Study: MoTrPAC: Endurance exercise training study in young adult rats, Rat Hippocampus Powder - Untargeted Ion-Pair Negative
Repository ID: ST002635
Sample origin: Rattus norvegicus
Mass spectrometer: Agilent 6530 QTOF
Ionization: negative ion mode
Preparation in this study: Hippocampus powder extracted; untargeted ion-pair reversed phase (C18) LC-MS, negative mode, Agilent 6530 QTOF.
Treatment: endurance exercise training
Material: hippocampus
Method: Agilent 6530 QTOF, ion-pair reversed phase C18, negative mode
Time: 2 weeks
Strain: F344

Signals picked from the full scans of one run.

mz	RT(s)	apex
819.073	565	3.9e3
953.127	565	1.4e3
643.116	565	1.2e3
1142.116	565	9.4e2
994.116	566	2.6e3
614.130	566	1.5e3
732.068	566	1.5e3
582.051	566	9.5e2
1036.318	566	9.3e2
995.289	566	9.1e2
1016.097	567	2.6e3
742.114	567	2.0e3
1023.121	567	1.9e3
1164.095	567	9.2e2
890.138	568	1.6e3
1038.084	568	1.3e3
1096.050	568	1.3e3
546.107	568	1.0e3
302.100	568	3.5e3
931.162	568	1.8e3
88.041	568	9.1e2
580.057	569	2.0e3
130.051	569	1.5e3
405.008	569	1.0e3
521.106	570	2.9e3
499.130	570	2.8e3
1195.147	570	1.2e3
718.141	570	1.2e3
1095.043	571	3.7e3
387.043	571	2.0e3
1044.093	571	1.7e3
740.117	571	1.5e3
998.100	571	1.3e3
1040.060	571	1.2e3
976.115	571	1.1e3
821.061	571	9.9e2
915.168	571	9.1e2
959.128	571	8.9e2
935.137	571	8.6e2
415.035	572	4.0e3
1000.110	572	3.4e3
612.065	572	2.1e3
937.149	572	2.0e3
759.113	572	1.8e3
686.121	572	1.8e3
505.062	572	1.6e3
1026.097	572	1.5e3
1126.081	572	1.5e3
907.070	572	1.3e3
543.087	572	1.3e3
1020.087	572	1.3e3
688.058	572	1.2e3
1177.155	572	1.1e3
610.055	572	8.6e2
435.119	573	1.5e3
710.042	573	1.4e3
819.057	573	1.0e3
394.055	573	9.0e2
653.078	574	2.5e3
456.048	574	2.1e3
450.032	574	1.2e3
415.096	574	9.1e2
675.060	575	1.6e3
478.031	575	1.5e3
697.043	575	1.1e3
1147.144	576	2.3e3
974.103	576	2.1e3
996.086	576	1.7e3
1169.127	576	1.6e3
1193.121	576	1.5e3
1170.211	576	1.1e3
1191.108	576	1.0e3
990.069	576	9.2e2
1183.079	577	3.0e3
927.109	577	1.3e3
905.128	577	1.2e3
961.083	577	1.1e3
862.055	577	1.0e3
1192.192	577	9.6e2
834.089	578	3.7e3
856.070	578	3.5e3
810.050	578	3.1e3
665.022	578	2.8e3
1084.090	578	2.2e3
662.049	578	2.0e3
1106.074	578	1.9e3
878.050	578	1.9e3
963.150	578	1.3e3
900.032	578	1.0e3
750.001	578	9.4e2
1155.088	578	9.2e2
135.030	579	2.0e3
687.052	579	1.1e3
857.086	579	9.2e2
917.124	579	8.8e2
207.015	580	3.4e3
968.045	580	2.0e3
1067.035	580	2.0e3
687.048	580	1.9e3
740.023	580	1.8e3
